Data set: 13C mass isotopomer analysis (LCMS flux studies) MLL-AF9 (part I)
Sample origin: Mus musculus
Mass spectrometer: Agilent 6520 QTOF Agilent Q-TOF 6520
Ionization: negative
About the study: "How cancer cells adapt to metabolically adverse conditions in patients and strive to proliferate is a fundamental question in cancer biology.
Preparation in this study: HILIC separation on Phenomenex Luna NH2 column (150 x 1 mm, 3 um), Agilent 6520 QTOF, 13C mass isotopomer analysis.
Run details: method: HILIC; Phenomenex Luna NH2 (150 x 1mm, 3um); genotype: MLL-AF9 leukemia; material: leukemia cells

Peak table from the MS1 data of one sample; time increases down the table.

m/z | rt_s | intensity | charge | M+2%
617.422 | 1804 | 1.3e3 | - | -
519.259 | 1805 | 1.6e3 | - | -
265.147 | 1805 | 1.4e3 | - | -
347.084 | 1806 | 1.5e3 | - | -
865.603 | 1807 | 1.3e3 | - | -
467.135 | 1807 | 1.2e3 | - | -
1104.331 | 1808 | 1.2e3 | - | -
1101.335 | 1810 | 2.2e3 | 1 | -
593.256 | 1810 | 1.8e3 | 1 | 69
274.050 | 1810 | 1.6e3 | - | -
854.276 | 1810 | 1.3e3 | - | -
852.524 | 1810 | 1.3e3 | - | -
441.257 | 1811 | 2.6e3 | - | -
439.280 | 1811 | 1.4e3 | - | -
388.131 | 1812 | 1.3e3 | - | -
527.309 | 1814 | 1.5e3 | - | -
850.618 | 1815 | 2.7e3 | - | -
683.575 | 1815 | 1.5e3 | - | -
329.094 | 1816 | 1.7e3 | - | -
949.218 | 1816 | 1.5e3 | 1 | -
815.567 | 1817 | 1.8e3 | - | -
248.042 | 1817 | 1.4e3 | - | -
579.508 | 1817 | 1.2e3 | - | -
391.285 | 1818 | 2.2e3 | - | -
593.130 | 1818 | 1.4e3 | - | -
465.142 | 1819 | 5.5e3 | - | -
679.483 | 1819 | 1.4e3 | - | -
297.151 | 1819 | 1.3e3 | - | -
563.316 | 1819 | 1.3e3 | - | -
893.251 | 1820 | 1.7e3 | - | -
677.519 | 1820 | 1.6e3 | - | -
407.154 | 1820 | 1.6e3 | - | -
951.217 | 1820 | 1.4e3 | - | -
670.609 | 1820 | 1.4e3 | - | -
582.071 | 1820 | 1.3e3 | - | -
770.542 | 1821 | 3.0e3 | - | -
393.282 | 1822 | 1.4e3 | - | -
680.473 | 1822 | 1.3e3 | - | -
345.088 | 1824 | 2.6e3 | - | -
519.264 | 1824 | 1.4e3 | - | -
331.100 | 1825 | 1.6e3 | - | -
849.615 | 1826 | 5.0e3 | - | -
793.568 | 1826 | 1.4e3 | - | -
857.266 | 1826 | 1.3e3 | - | -
903.303 | 1827 | 2.8e3 | - | -
441.264 | 1827 | 2.7e3 | - | -
289.059 | 1827 | 2.3e3 | - | -
339.197 | 1827 | 1.4e3 | - | -
854.504 | 1827 | 1.3e3 | - | -
525.141 | 1828 | 1.4e3 | - | -
479.172 | 1829 | 1.3e3 | - | -
445.230 | 1831 | 1.8e3 | - | -
892.252 | 1832 | 3.5e3 | - | -
798.553 | 1833 | 3.0e3 | - | -
905.303 | 1833 | 2.2e3 | 1 | -
852.512 | 1833 | 1.9e3 | 1 | -
804.571 | 1833 | 1.7e3 | - | -
683.582 | 1835 | 1.7e3 | - | -
678.492 | 1835 | 1.5e3 | - | -
846.631 | 1836 | 3.2e3 | - | -
904.305 | 1836 | 2.2e3 | - | -
802.560 | 1839 | 3.7e3 | - | -
864.623 | 1839 | 1.7e3 | - | -
465.140 | 1841 | 5.6e3 | 1 | -
702.514 | 1841 | 3.3e3 | - | -
572.480 | 1842 | 2.3e3 | - | -
677.515 | 1844 | 1.8e3 | - | -
331.104 | 1844 | 1.8e3 | - | -
249.975 | 1845 | 1.4e3 | - | -
439.282 | 1845 | 1.4e3 | - | -
157.122 | 1846 | 3.0e3 | - | -
770.564 | 1848 | 3.4e3 | - | -
271.154 | 1849 | 1.3e3 | - | -
586.506 | 1850 | 1.6e3 | - | -
877.597 | 1850 | 1.3e3 | - | -
803.565 | 1851 | 2.1e3 | - | -
516.152 | 1851 | 1.3e3 | - | -
289.058 | 1852 | 2.2e3 | - | -
311.167 | 1854 | 2.7e3 | - | -
662.531 | 1855 | 1.4e3 | - | -
680.570 | 1856 | 2.8e3 | - | -
347.089 | 1857 | 1.4e3 | - | -
326.035 | 1858 | 2.2e3 | - | -
824.586 | 1858 | 1.9e3 | - | -
519.268 | 1859 | 1.7e3 | - | -
445.225 | 1859 | 1.4e3 | - | -
479.173 | 1859 | 1.3e3 | - | -
876.621 | 1860 | 1.3e3 | - | -
465.143 | 1861 | 5.2e3 | - | -
753.536 | 1861 | 1.3e3 | - | -
727.535 | 1861 | 1.3e3 | - | -
248.044 | 1861 | 1.3e3 | - | -
746.559 | 1865 | 2.3e3 | - | -
119.035 | 1865 | 2.2e3 | - | -
864.639 | 1865 | 1.6e3 | - | -
733.566 | 1865 | 1.3e3 | - | -
660.556 | 1866 | 2.8e3 | - | -
561.319 | 1866 | 1.9e3 | - | -
868.602 | 1867 | 1.4e3 | - | -
752.540 | 1868 | 2.3e3 | - | -
